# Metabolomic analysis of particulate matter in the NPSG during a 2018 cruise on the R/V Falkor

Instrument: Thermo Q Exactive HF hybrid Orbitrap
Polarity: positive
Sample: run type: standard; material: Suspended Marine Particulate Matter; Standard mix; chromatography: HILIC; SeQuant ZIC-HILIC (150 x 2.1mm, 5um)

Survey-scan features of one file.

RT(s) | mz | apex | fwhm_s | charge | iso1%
676 | 216.123 | 3.6e4 | 7 | - | -
676 | 108.081 | 3.5e4 | 14 | - | -
677 | 354.978 | 4.4e4 | 6 | - | -
677 | 222.149 | 4.4e4 | 6 | - | -
678 | 83.018 | 1.1e5 | 247 | - | -
678 | 216.063 | 1.1e5 | 14 | - | -
678 | 225.043 | 7.3e4 | 12 | - | -
678 | 190.071 | 6.9e4 | 11 | - | -
679 | 246.156 | 7.4e4 | 14 | - | -
679 | 183.138 | 5.9e4 | 134 | - | -
679 | 112.087 | 4.1e4 | 13 | - | -
679 | 187.144 | 3.6e4 | 9 | - | -
679 | 96.958 | 3.4e4 | 5 | - | -
679 | 113.096 | 3.4e4 | 15 | - | -
680 | 201.123 | 1.3e5 | 70 | - | -
680 | 352.196 | 4.6e4 | 8 | - | -
680 | 647.883 | 4.6e4 | 21 | - | -
680 | 84.056 | 4.4e4 | 23 | - | -
681 | 228.232 | 4.2e4 | 14 | - | -
681 | 206.103 | 4.1e4 | 13 | - | -
681 | 261.134 | 4.0e4 | 17 | - | -
681 | 269.175 | 3.9e4 | 5 | - | -
681 | 252.144 | 3.5e4 | 11 | - | -
681 | 167.050 | 5.3e4 | 6 | - | -
681 | 160.097 | 4.6e4 | 16 | - | -
681 | 112.085 | 4.0e4 | 48 | - | -
682 | 157.170 | 2.3e5 | 133 | - | -
682 | 95.050 | 8.9e4 | 53 | - | -
682 | 329.964 | 5.0e4 | 42 | - | -
682 | 72.045 | 3.5e4 | 8 | - | -
683 | 183.032 | 4.9e4 | 9 | - | -
683 | 152.082 | 4.7e4 | 23 | - | -
684 | 176.103 | 2.5e5 | 11 | - | -
684 | 133.101 | 6.1e4 | 168 | - | -
684 | 277.199 | 4.3e4 | 19 | - | -
684 | 195.975 | 3.6e4 | 8 | - | -
685 | 159.077 | 1.7e5 | 13 | - | -
685 | 85.065 | 4.7e4 | 24 | - | -
685 | 163.033 | 4.4e4 | 7 | - | -
685 | 139.087 | 4.3e4 | 15 | - | -
686 | 252.083 | 2.3e5 | 12 | - | -
686 | 292.063 | 1.5e5 | 12 | - | -
686 | 229.067 | 8.6e4 | 15 | - | -
686 | 290.269 | 5.4e4 | 20 | - | -
686 | 336.053 | 5.3e4 | 7 | - | -
686 | 202.071 | 5.0e4 | 9 | - | -
686 | 188.067 | 4.4e4 | 7 | - | -
686 | 254.081 | 4.1e4 | 7 | - | -
686 | 222.149 | 4.1e4 | 49 | - | -
686 | 167.143 | 3.6e4 | 13 | - | -
686 | 382.244 | 3.6e4 | 9 | - | -
687 | 76.076 | 1.4e5 | 33 | - | -
687 | 227.034 | 7.9e4 | 10 | - | -
687 | 168.078 | 5.9e4 | 11 | - | -
687 | 233.038 | 5.3e4 | 10 | - | -
687 | 357.027 | 4.6e4 | 7 | - | -
689 | 206.078 | 5.3e4 | 14 | - | -
689 | 171.959 | 5.2e4 | 172 | - | -
689 | 117.102 | 5.0e4 | 12 | - | -
689 | 202.108 | 4.9e4 | 25 | - | -
689 | 218.150 | 4.8e4 | 5 | - | -
689 | 202.180 | 4.6e4 | 12 | - | -
690 | 95.050 | 7.8e4 | 17 | - | -
690 | 83.039 | 4.4e4 | 21 | - | -
690 | 224.128 | 4.2e4 | 6 | - | -
690 | 382.065 | 4.1e4 | 9 | - | -
690 | 222.170 | 3.4e4 | 12 | - | -
691 | 173.117 | 3.3e4 | 14 | - | -
692 | 341.039 | 5.6e4 | 10 | - | -
692 | 169.134 | 4.9e4 | 41 | - | -
692 | 227.284 | 4.3e4 | 10 | - | -
692 | 229.107 | 4.2e4 | 8 | - | -
692 | 220.118 | 4.1e4 | 26 | - | -
693 | 336.096 | 1.9e5 | 12 | - | -
693 | 240.998 | 1.3e5 | 242 | - | -
693 | 236.113 | 6.8e4 | 13 | - | -
693 | 360.150 | 6.7e4 | 25 | - | -
693 | 165.113 | 6.2e4 | 145 | - | -
693 | 123.394 | 4.7e4 | 5 | - | -
693 | 112.087 | 3.9e4 | 8 | - | -
693 | 228.019 | 3.4e4 | 11 | - | -
693 | 225.148 | 3.3e4 | 8 | - | -
693 | 140.107 | 3.3e4 | 7 | - | -
694 | 121.065 | 5.2e4 | 77 | - | -
694 | 228.123 | 4.3e4 | 33 | - | -
695 | 126.103 | 4.7e4 | 36 | - | -
695 | 172.097 | 4.6e4 | 39 | - | -
695 | 86.072 | 4.2e4 | 55 | - | -
695 | 278.212 | 3.6e4 | 20 | - | -
696 | 371.187 | 5.7e4 | 13 | - | -
696 | 144.066 | 5.5e4 | 14 | - | -
696 | 183.035 | 4.9e4 | 34 | - | -
696 | 136.076 | 4.3e4 | 13 | - | -
697 | 163.033 | 5.1e4 | 15 | - | -
697 | 647.883 | 4.5e4 | 7 | - | -
697 | 180.102 | 4.4e4 | 28 | - | -
697 | 438.998 | 3.6e4 | 10 | - | -
697 | 63.058 | 3.6e4 | 5 | - | -
698 | 418.160 | 1.1e5 | 14 | - | -
698 | 165.064 | 8.4e4 | 14 | - | -
